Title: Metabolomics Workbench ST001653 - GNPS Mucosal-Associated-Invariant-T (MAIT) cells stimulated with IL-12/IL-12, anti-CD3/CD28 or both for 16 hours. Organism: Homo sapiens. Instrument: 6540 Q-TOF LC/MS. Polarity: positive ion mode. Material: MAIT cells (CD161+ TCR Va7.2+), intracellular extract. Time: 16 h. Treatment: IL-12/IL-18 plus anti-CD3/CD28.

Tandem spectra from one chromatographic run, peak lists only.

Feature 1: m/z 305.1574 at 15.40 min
81.0695 13; 81.0964 1; 175.1117 6; 175.1413 1; 176.8586 8; 176.8924 1; 193.0506 7; 193.1087 1; 238.0454 3; 256.0537 7; 274.0643 1; 305.1574 100

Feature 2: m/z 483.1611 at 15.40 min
89.0570 41; 101.0592 19; 125.0507 19; 181.0802 18; 213.0112 25; 244.8700 16; 259.9465 22; 278.8897 18; 308.8642 23; 427.0209 21; 431.1249 30; 443.7996 40; 449.2061 20; 483.1596 100

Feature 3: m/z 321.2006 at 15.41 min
102.0888 100; 120.0050 54; 176.0800 30; 189.0408 20; 192.9950 39; 197.9451 41; 202.1069 78; 217.0439 28; 219.1014 20; 264.8368 39; 276.1693 37; 280.8923 29; 291.1534 28; 305.9773 18

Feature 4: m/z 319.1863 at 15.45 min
84.9575 13; 97.0870 63; 99.8983 20; 122.1371 18; 137.0917 36; 143.0955 47; 190.2411 12; 192.8540 18; 202.1087 20; 233.0820 26; 302.1517 13; 303.2077 9; 304.0551 10; 319.1899 100

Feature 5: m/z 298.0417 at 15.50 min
84.9601 100; 85.0534 4; 89.0592 7; 140.0697 9; 166.0474 15; 169.8082 4; 170.1525 8; 186.2178 18; 195.9723 3; 203.0493 4; 224.9102 12; 252.0345 40; 263.1463 8; 270.0421 7

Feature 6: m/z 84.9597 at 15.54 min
61.9270 100; 66.9517 9; 72.5073 30

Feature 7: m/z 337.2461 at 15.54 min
84.9595 40; 95.0312 7; 121.0973 8; 122.0561 9; 126.0526 12; 168.0114 7; 212.2044 26; 234.1826 48; 238.1396 10; 251.0886 12; 263.1635 6; 279.2422 100; 280.2391 7; 337.2447 38

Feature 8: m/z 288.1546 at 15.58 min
90.9771 100; 98.9770 16; 111.0039 15; 112.9497 30; 119.9259 27; 135.0019 56; 177.9880 33; 178.9853 24; 197.1140 36; 208.8931 20; 213.0849 17; 217.1577 68; 264.1235 25; 270.2764 17

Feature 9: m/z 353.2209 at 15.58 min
90.9742 17; 123.0397 31; 125.0196 31; 135.0410 45; 142.9364 14; 193.1161 21; 213.1483 29; 225.9538 36; 277.1384 19; 282.1344 40; 288.1513 33; 318.1529 17; 321.2034 100; 353.2218 41

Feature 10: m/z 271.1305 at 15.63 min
94.0627 7; 105.0347 100; 105.0623 9; 107.0839 44; 164.8716 44; 181.0538 37; 210.7795 5; 237.0747 13; 253.0798 19; 253.0942 12

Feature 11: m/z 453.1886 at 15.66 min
85.9982 3; 101.0589 5; 160.0421 4; 193.0442 3; 197.0758 3; 202.1043 4; 314.0502 3; 344.7537 4; 379.2059 4; 380.9768 3; 394.1786 3; 417.2205 3; 427.7182 8; 453.1872 100

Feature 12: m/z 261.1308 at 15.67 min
64.9767 12; 75.0633 14; 75.1006 1; 82.9988 21; 84.9587 28; 87.0446 6; 88.0734 17; 88.9530 15; 103.9464 1; 113.8969 12; 151.9169 6; 163.0036 9; 202.1428 11; 261.1302 100

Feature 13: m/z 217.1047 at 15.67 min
70.9792 22; 77.0353 14; 79.0510 27; 82.9430 47; 83.0820 10; 84.9609 40; 88.0760 66; 112.9908 55; 113.0213 5; 186.1576 44; 186.1957 6; 200.0220 11; 203.1421 26; 217.1079 100

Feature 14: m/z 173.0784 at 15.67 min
62.9305 45; 70.0662 69; 70.1017 4; 90.9042 22; 96.9591 64; 101.9373 100; 112.0894 22; 122.9030 14; 122.9339 3; 123.0277 28; 146.0816 25; 160.0136 14; 173.0768 20

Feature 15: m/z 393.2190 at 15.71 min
97.9891 9; 109.0247 19; 120.0868 18; 123.1157 24; 176.1153 15; 193.1043 10; 221.0766 13; 297.8249 12; 337.1801 25; 347.2163 21; 348.8525 17; 375.2101 18; 375.9512 24; 393.2188 100

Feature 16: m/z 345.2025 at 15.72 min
69.0322 70; 80.9469 28; 90.9776 38; 128.1046 83; 136.0612 38; 164.1143 39; 191.0649 43; 192.8787 53; 206.0894 44; 216.1950 60; 228.0992 45; 254.7311 34; 272.1345 100; 329.1722 43

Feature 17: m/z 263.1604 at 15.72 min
74.0581 28; 83.0862 67; 83.1138 7; 91.0528 54; 109.0522 59; 125.1424 9; 148.0847 100; 148.1188 11; 148.1552 3; 173.1057 34; 203.1472 9; 210.1839 18; 213.2618 7

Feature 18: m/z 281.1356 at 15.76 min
82.9427 17; 96.9699 70; 97.0140 50; 105.0625 11; 127.8816 9; 135.9483 11; 137.0576 34; 137.0793 8; 210.9275 86; 227.0871 62; 242.9246 100; 261.1136 92; 264.3223 17; 281.1356 16

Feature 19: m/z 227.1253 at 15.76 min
60.0797 25; 84.9601 40; 86.0982 25; 90.9752 100; 91.0375 5; 91.1024 5; 108.0877 34; 111.9980 10; 133.1005 25; 141.9689 11; 155.0396 45; 156.9554 34; 156.9914 5; 185.0270 25

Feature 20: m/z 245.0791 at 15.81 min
70.0683 51; 70.0945 4; 84.9571 23; 86.0963 42; 86.1219 6; 102.0902 26; 113.0262 100; 115.9486 5; 145.0446 59; 145.0734 7; 145.1153 3; 166.0960 47; 209.9669 9

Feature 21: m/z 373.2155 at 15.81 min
60.0789 17; 88.9776 38; 90.9766 5; 125.0196 54; 201.1265 30; 213.1233 9; 214.1649 19; 281.7860 10; 284.8721 19; 303.8904 9; 308.2186 22; 311.7875 7; 342.1673 11; 373.2151 100

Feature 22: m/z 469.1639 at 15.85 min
84.0787 13; 134.1029 12; 168.1364 11; 179.0412 15; 207.0972 10; 211.1277 16; 264.9331 10; 364.7767 13; 368.3193 9; 371.2175 20; 383.7658 8; 403.1299 16; 439.2107 11; 469.1667 100

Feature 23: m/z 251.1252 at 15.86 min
66.0474 31; 68.9975 77; 96.0864 44; 96.1055 10; 103.0683 5; 127.0748 39; 136.0514 43; 136.9358 5; 136.9648 17; 138.0986 52; 160.9688 100; 161.0145 7; 207.8969 43; 235.1686 12

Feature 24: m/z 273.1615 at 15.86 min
84.9578 44; 101.0592 48; 102.0896 55; 146.9334 100; 146.9821 9; 161.1784 14; 175.0323 22; 180.0170 12; 184.1563 84; 188.0378 24; 225.1137 20; 230.8891 41; 243.1080 69; 273.1646 52

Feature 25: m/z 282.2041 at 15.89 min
73.0465 21; 85.0262 7; 103.0586 9; 220.8747 10; 220.9209 5; 250.1774 100; 251.1775 18; 257.0741 11

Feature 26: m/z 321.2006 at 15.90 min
80.9460 18; 80.9548 9; 85.0624 25; 119.9591 13; 145.0168 9; 169.0450 11; 189.0474 12; 233.0702 12; 237.1158 17; 261.9788 9; 277.0932 36; 278.1749 24; 305.1733 24; 321.2050 100

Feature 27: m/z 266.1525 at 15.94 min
74.0599 23; 107.0592 39; 107.0972 4; 144.8849 6; 152.1170 11; 156.8887 30; 204.1016 22; 206.8811 12; 231.0998 37; 231.1366 5; 248.1059 36; 250.1758 100; 250.2262 6

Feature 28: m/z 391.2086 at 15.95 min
116.0694 40; 123.0407 42; 124.9391 49; 137.0859 64; 137.9289 30; 149.0240 100; 207.0950 72; 209.0770 39; 235.0945 38; 277.1346 92; 289.0608 75; 290.2444 33; 363.2482 39; 391.2047 47

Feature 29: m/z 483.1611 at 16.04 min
90.9755 72; 114.1278 29; 124.0444 32; 210.9834 25; 262.9242 20; 282.9435 22; 298.3073 29; 300.1498 27; 354.2327 27; 385.7650 23; 391.1745 26; 409.2567 26; 418.8172 23; 483.1635 100

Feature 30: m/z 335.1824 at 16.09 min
80.9449 51; 109.0980 26; 116.0718 75; 153.0901 50; 182.0853 52; 218.0679 43; 233.1536 41; 238.9762 25; 239.1809 41; 279.1522 72; 287.0831 44; 304.1557 60; 305.1705 70; 335.1806 100

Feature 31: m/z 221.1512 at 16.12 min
97.9477 100; 97.9992 7; 131.0815 32; 141.9349 31; 149.0218 63; 149.0804 4; 189.0357 8; 189.1267 8

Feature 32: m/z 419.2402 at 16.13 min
60.0800 85; 85.0624 79; 90.9737 100; 91.0097 14; 98.0317 35; 106.0378 13; 193.0851 39; 198.8905 27; 279.1123 93; 282.8464 30; 300.8664 96; 305.1317 42; 359.2413 27; 363.0416 20

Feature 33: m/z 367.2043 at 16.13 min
90.9740 47; 95.0478 32; 100.0737 100; 103.9539 87; 121.0627 33; 179.1052 25; 250.1472 47; 252.1524 27; 288.8544 51; 311.1440 21; 331.2328 74; 335.1852 83; 337.1418 58; 337.1957 63

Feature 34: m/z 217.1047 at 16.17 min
79.9163 29; 95.0589 46; 95.0904 5; 99.0400 29; 99.0593 6; 111.8578 7; 134.0929 19; 136.9298 100; 136.9655 4; 154.9442 36; 154.9970 3; 217.1040 45

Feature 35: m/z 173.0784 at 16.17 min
77.0163 23; 77.0348 5; 88.9129 19; 96.9608 100; 97.0000 5; 97.0614 7; 118.9777 4; 119.0593 27; 146.0903 5; 161.1159 7

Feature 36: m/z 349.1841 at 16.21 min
80.9486 12; 82.9431 11; 94.0380 17; 136.0604 10; 168.1078 7; 202.1081 10; 218.0819 9; 261.1118 13; 274.9900 10; 275.9675 7; 288.0463 11; 305.1275 8; 328.0884 13; 349.1840 100

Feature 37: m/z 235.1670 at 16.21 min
64.9756 87; 69.0683 71; 80.9467 46; 85.9617 69; 105.0692 23; 116.0518 43; 123.0400 35; 130.8900 14; 133.0880 99; 143.8106 12; 190.1561 86; 190.1907 11; 200.1172 100; 204.8899 56

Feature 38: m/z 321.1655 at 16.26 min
100.9924 20; 149.0562 31; 151.1142 13; 152.9471 22; 175.0376 44; 177.1656 22; 181.1025 38; 219.1363 31; 221.0757 21; 235.1285 28; 280.1288 15; 287.1235 20; 305.2677 22; 321.1683 100

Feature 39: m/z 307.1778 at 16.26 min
60.0782 100; 108.0437 46; 115.0355 28; 124.1103 58; 135.0791 76; 136.0594 54; 143.0740 72; 144.9932 42; 146.1068 31; 147.0762 43; 224.9404 64; 233.0164 37; 249.1057 33; 276.3093 14

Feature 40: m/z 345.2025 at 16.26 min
60.0808 15; 86.9499 4; 99.0427 14; 105.0328 25; 123.1153 13; 136.0602 27; 197.0506 11; 234.0316 10; 286.1633 8; 287.0910 39; 314.0304 17; 315.1584 8; 329.2033 5; 345.2025 100

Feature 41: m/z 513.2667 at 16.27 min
90.9751 5; 120.0014 9; 123.0793 10; 207.0616 4; 220.9302 6; 242.8616 5; 271.0946 4; 277.8038 4; 292.1492 4; 300.9560 8; 396.1816 8; 422.1660 6; 441.2590 6; 513.2668 100

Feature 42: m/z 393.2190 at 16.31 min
89.0588 61; 123.9262 72; 134.0341 31; 218.1688 94; 221.8258 53; 233.1513 64; 282.2797 23; 287.1649 19; 292.8526 17; 308.1554 100; 310.8498 33; 319.1892 61; 361.2325 40; 363.7471 20

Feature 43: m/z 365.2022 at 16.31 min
89.0582 81; 95.0446 47; 111.0035 56; 126.0534 64; 138.0595 50; 190.9619 100; 195.0988 46; 219.0974 63; 229.0038 47; 237.8695 42; 288.8659 44; 291.1537 31; 322.1222 52; 330.2972 51

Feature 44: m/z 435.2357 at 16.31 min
76.0217 47; 130.0470 16; 163.1113 35; 177.1094 12; 220.9305 21; 249.1445 17; 301.8927 17; 302.0942 32; 320.8796 22; 323.8240 14; 331.1857 20; 353.1345 10; 376.2168 25; 435.2312 100

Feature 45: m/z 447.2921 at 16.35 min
106.9513 8; 123.1159 10; 139.0929 11; 142.0980 12; 148.9846 9; 207.0995 8; 244.8644 5; 271.1419 5; 340.8267 6; 361.1938 5; 378.2283 7; 399.2072 6; 416.2021 6; 447.2909 100

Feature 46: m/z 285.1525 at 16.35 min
79.1128 9; 80.9446 9; 84.0776 10; 90.9766 21; 95.0826 35; 95.1140 4; 119.0853 5; 153.8995 13; 154.1595 7; 165.1606 6; 183.0706 16; 226.2167 100; 229.1269 30; 251.1079 14

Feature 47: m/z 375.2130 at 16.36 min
90.9777 100; 165.0908 59; 170.9237 37; 205.1611 36; 247.1274 15; 263.0897 18; 267.8428 43; 274.0817 26; 289.1399 48; 293.1104 31; 315.8702 14; 329.8065 26; 345.1612 67; 347.1876 28

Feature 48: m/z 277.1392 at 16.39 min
73.0465 33; 80.9474 32; 90.9772 31; 100.9871 6; 164.9039 5; 165.0685 17; 188.9117 12; 189.0412 8; 196.1973 7; 201.0428 20; 221.0729 21; 221.1171 29; 223.0933 15; 277.1376 100

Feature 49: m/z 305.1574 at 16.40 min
84.9951 9; 86.0703 1; 90.9753 12; 90.9933 2; 107.0866 10; 125.0193 7; 153.0516 2; 159.8685 3; 161.0952 6; 179.1023 10; 180.0196 5; 236.8380 1; 275.8274 2; 305.1569 100

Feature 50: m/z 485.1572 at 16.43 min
80.9456 81; 96.9225 86; 124.0489 39; 139.0171 25; 151.8900 29; 220.9333 100; 227.0659 75; 265.9621 31; 280.1530 67; 288.9190 39; 354.1536 60; 378.0479 37; 400.8184 27; 485.1641 98

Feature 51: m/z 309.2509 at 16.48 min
105.0707 20; 123.0421 40; 123.0791 19; 151.0049 30; 190.9387 20; 197.1149 15; 223.0910 17; 235.1667 10; 244.9006 11; 250.1456 15; 251.1537 25; 252.1364 14; 293.0789 14; 309.2489 100

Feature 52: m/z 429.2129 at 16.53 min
81.0312 2; 90.9758 15; 97.0651 3; 111.0423 2; 119.0825 3; 133.0646 42; 133.1116 2; 139.0729 3; 153.1239 3; 158.9653 8; 226.9515 4; 255.1281 2; 355.1725 2; 429.2157 100

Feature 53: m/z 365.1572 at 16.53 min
121.0596 18; 124.1101 17; 142.9344 15; 193.1161 36; 199.0532 18; 203.0649 25; 209.0741 24; 220.8785 13; 277.0958 20; 290.2080 18; 299.1199 12; 303.1553 100; 305.1734 24; 365.1604 37

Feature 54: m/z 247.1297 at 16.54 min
70.9579 100; 70.9819 6; 70.9959 4; 91.0531 25; 106.0839 64; 147.9792 10; 206.1528 11; 247.1275 25

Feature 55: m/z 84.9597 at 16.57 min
77.3986 100

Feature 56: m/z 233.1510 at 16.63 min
66.9883 5; 79.9583 91; 79.9908 6; 84.9607 100; 85.0050 3; 98.9762 64; 99.0114 8; 100.9878 36; 108.0870 31; 111.8912 82; 111.9511 4; 121.9253 9; 133.0751 35; 202.1250 55

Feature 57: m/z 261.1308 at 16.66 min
70.0645 20; 88.0738 6; 90.9898 5; 91.0379 2; 105.0680 14; 105.1297 1; 134.9619 10; 189.0230 14; 202.9785 6; 222.9432 13; 232.2026 15; 243.1683 4; 261.1318 100

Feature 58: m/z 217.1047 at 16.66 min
80.9464 18; 81.0680 30; 90.9760 32; 136.9822 63; 145.8272 6; 157.1024 39; 164.1189 61; 164.1581 5; 168.9914 51; 169.0176 9; 177.9606 20; 205.0813 85; 205.1205 9; 217.1030 100

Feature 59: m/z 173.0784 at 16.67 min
72.9370 99; 72.9617 11; 83.9150 19; 85.9447 37; 90.9769 100; 91.9811 74; 92.0188 4; 101.0851 5; 129.0045 75; 129.0686 3; 131.0151 80; 131.0683 5; 146.0821 60; 146.1066 8

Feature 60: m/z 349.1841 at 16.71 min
81.0699 13; 82.9438 14; 119.0842 8; 177.0866 7; 211.1472 6; 221.0812 10; 255.8533 8; 289.2229 17; 298.8972 9; 304.8710 8; 305.1635 6; 317.1353 6; 319.1866 5; 349.1824 100

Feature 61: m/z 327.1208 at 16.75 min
78.9845 100; 90.0650 71; 93.0678 32; 98.9844 57; 99.0043 8; 158.8848 25; 164.8683 39; 195.0676 66; 208.0984 11; 210.9161 23; 216.9406 24; 216.9611 9; 249.1149 14; 260.2219 49

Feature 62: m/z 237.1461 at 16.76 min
71.0843 52; 84.9593 60; 107.0670 46; 111.9596 16; 136.9293 38; 146.9332 100; 146.9532 19; 147.0794 53; 147.1104 9; 151.0945 13; 219.1000 74; 219.1659 3

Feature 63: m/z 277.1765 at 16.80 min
71.0852 99; 135.1100 15; 173.0445 5; 185.0499 54; 195.7817 4; 236.0794 26; 237.0836 6; 262.8182 6; 277.1758 100

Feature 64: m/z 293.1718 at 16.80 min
71.0489 44; 90.9762 100; 94.0207 39; 98.0959 31; 113.0597 31; 115.8643 24; 123.0427 20; 125.0606 54; 150.1297 37; 151.0406 46; 160.1537 33; 191.1042 37; 199.1417 19; 275.1663 34

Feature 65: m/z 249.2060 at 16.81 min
60.0514 100; 60.0765 7; 104.0711 77; 104.0984 5; 123.1009 35; 147.0369 12; 151.9569 62; 164.1094 51; 165.0727 19; 165.9358 9; 203.1670 14; 231.1739 52; 231.2240 6; 231.2557 4

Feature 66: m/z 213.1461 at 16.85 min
81.0680 27; 86.0969 48; 107.0870 100; 116.0547 5; 140.9141 29; 142.1579 67; 143.0837 84

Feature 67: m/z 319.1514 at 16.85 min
88.0826 78; 89.0733 33; 102.0912 96; 121.0642 43; 123.9698 37; 175.0706 48; 177.0640 39; 193.1190 62; 194.1162 40; 234.0871 49; 236.9943 38; 244.1656 44; 257.2666 56; 284.9183 100

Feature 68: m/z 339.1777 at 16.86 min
90.9783 78; 136.0510 51; 149.0528 28; 149.9440 62; 159.1143 60; 195.1018 35; 226.9887 34; 256.0645 100; 261.0955 27; 266.1454 23; 267.1253 49; 284.1492 51; 324.1238 55; 339.1749 80

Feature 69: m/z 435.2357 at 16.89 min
123.0422 22; 127.0354 9; 181.0829 9; 187.9230 9; 201.1200 10; 216.9060 19; 290.0955 8; 352.1481 25; 355.1015 9; 381.1514 9; 382.1502 9; 388.8444 10; 403.2416 13; 435.2339 100

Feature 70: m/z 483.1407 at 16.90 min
80.9477 64; 109.0258 67; 109.0634 53; 123.0410 100; 226.8899 58; 278.8896 58; 278.9051 49; 293.1685 37; 336.2211 71; 351.0718 50; 355.1425 42; 399.2046 72; 425.2086 65; 427.8760 33

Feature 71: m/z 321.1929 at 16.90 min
69.0438 71; 69.0686 6; 165.0244 11; 165.0387 6; 167.0651 44; 170.0878 54; 170.1278 6; 187.0083 4; 189.2232 11; 193.0428 100; 250.1772 66; 277.0906 26; 286.1072 61; 303.2230 22

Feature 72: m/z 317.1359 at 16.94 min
71.0830 34; 115.0336 34; 132.0990 26; 135.1113 43; 138.1352 66; 178.1578 24; 212.2375 40; 229.1201 45; 234.0842 55; 256.2605 76; 275.9133 53; 277.1340 31; 287.1650 34; 317.1335 100

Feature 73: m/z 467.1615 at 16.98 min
80.9435 6; 90.9767 6; 135.0784 6; 205.0435 11; 276.0606 9; 301.1029 7; 317.1013 7; 325.9930 6; 345.8063 8; 353.0903 17; 353.1948 5; 378.7631 6; 382.8506 6; 467.1674 100

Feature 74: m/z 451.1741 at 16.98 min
80.9462 6; 123.0431 6; 135.0918 6; 200.0971 6; 240.2309 6; 270.8744 10; 278.1476 6; 323.8320 5; 339.8322 8; 379.2064 5; 386.0182 8; 391.2030 7; 421.2579 6; 451.1705 100

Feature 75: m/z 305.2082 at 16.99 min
84.9576 9; 91.9113 4; 113.0587 19; 119.0860 12; 140.1396 2; 149.0688 4; 151.1106 9; 151.1447 1; 176.0147 11; 218.9151 5; 261.1473 12; 261.8248 2; 276.1647 3; 305.2086 100

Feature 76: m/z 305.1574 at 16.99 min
74.0139 1; 84.9592 4; 90.9772 11; 135.0782 17; 142.0571 5; 156.1705 15; 222.0788 7; 234.9308 8; 235.0435 1; 236.9892 1; 246.8710 12; 246.9216 1; 275.1540 1; 305.1575 100

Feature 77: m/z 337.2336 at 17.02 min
94.0337 10; 117.0103 13; 149.0225 13; 153.0194 13; 183.0647 8; 207.1362 8; 214.0866 26; 222.9437 10; 234.1813 15; 291.1439 15; 305.2076 100; 306.1750 9; 306.2105 15; 337.2352 66

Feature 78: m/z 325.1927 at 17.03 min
69.0690 34; 71.9815 48; 80.0226 25; 80.9466 23; 86.0949 37; 98.9843 100; 133.0843 56; 174.9923 22; 190.0426 19; 213.0700 23; 231.0782 22; 257.1103 65; 265.1374 19; 271.0818 20

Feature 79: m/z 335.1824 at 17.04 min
81.0678 15; 85.9967 12; 101.0591 19; 107.0844 15; 149.0168 12; 171.0953 13; 173.1242 21; 179.1009 16; 181.0814 14; 223.0714 13; 259.0596 9; 305.2058 100; 306.2087 9; 335.1809 25

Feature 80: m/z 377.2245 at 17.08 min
80.9467 29; 90.9758 24; 105.0680 14; 145.0505 21; 162.1301 8; 182.8944 24; 196.1749 17; 226.9123 7; 237.1087 11; 271.2665 7; 347.2175 20; 361.1513 19; 361.2360 7; 377.2282 100

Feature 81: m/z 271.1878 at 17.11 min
69.0678 6; 90.9765 4; 111.1165 11; 111.1320 3; 135.0008 11; 135.0370 2; 135.0882 14; 140.9142 7; 159.1033 6; 163.1460 14; 195.0885 11; 207.1746 7; 225.8614 9; 271.1907 100

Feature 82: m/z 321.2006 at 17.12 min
64.9776 8; 68.0577 8; 139.0368 12; 145.0162 22; 155.0288 21; 163.9111 10; 164.0271 10; 184.8868 15; 187.0621 6; 233.0659 17; 286.2191 19; 304.2463 7; 305.2055 17; 321.2032 100

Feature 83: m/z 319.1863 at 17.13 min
60.0420 50; 80.0499 100; 133.0985 59; 145.0157 58; 161.0589 96; 164.8695 52; 177.0624 85; 178.0266 89; 189.0433 59; 236.1004 60; 237.1580 90; 263.1255 50; 276.1617 54; 319.1907 79

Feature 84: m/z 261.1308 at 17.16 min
62.9790 8; 71.0502 7; 84.9593 21; 85.1028 3; 96.0873 5; 111.0796 2; 134.0951 18; 134.1249 3; 145.0318 4; 172.9892 5; 178.1218 12; 244.1101 7; 248.1287 12; 261.1308 100

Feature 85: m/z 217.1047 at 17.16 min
62.9898 73; 72.0578 46; 72.0759 9; 80.9471 49; 82.9803 69; 96.9601 37; 136.9216 21; 187.1043 58; 198.9298 99; 198.9983 7; 200.2001 23; 201.0374 64; 201.0877 5; 217.1047 100

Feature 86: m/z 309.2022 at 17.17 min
80.9455 48; 110.0554 33; 120.8756 82; 162.8754 51; 181.0833 44; 189.8692 33; 245.1484 43; 246.1525 46; 252.9029 38; 253.1039 40; 264.1919 46; 277.1766 100; 278.1722 74; 309.2008 55

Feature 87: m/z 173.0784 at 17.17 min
91.0530 100; 91.0817 11; 91.0960 7; 97.9582 20; 136.9281 31; 143.0737 76; 146.0842 38; 146.1187 5; 147.0851 46; 161.1173 35

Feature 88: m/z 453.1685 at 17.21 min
80.9479 43; 82.9458 40; 90.9766 34; 133.0833 56; 174.0808 58; 207.0977 67; 250.1508 34; 296.1512 37; 312.2531 64; 315.1547 100; 327.1890 66; 344.8242 63; 349.1964 30; 355.0699 34

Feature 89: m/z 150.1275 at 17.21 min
64.9356 14; 68.9827 100; 80.0580 41; 106.0693 18; 110.0339 43; 123.1149 51; 123.1421 8; 123.1654 4; 135.0903 28; 135.1624 4; 136.1052 54; 136.1295 10; 150.1306 74

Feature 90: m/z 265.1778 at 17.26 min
84.9599 48; 84.9956 5; 85.9933 9; 149.0965 6; 161.0972 17; 177.1606 31; 219.1703 22; 252.7876 10; 265.1795 100

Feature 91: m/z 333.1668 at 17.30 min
80.9468 63; 90.9776 95; 165.8299 31; 203.0001 14; 204.9533 51; 234.0941 34; 235.1289 16; 262.1483 83; 284.9476 44; 293.1053 23; 301.0288 49; 301.1750 43; 303.1866 28; 333.1639 100
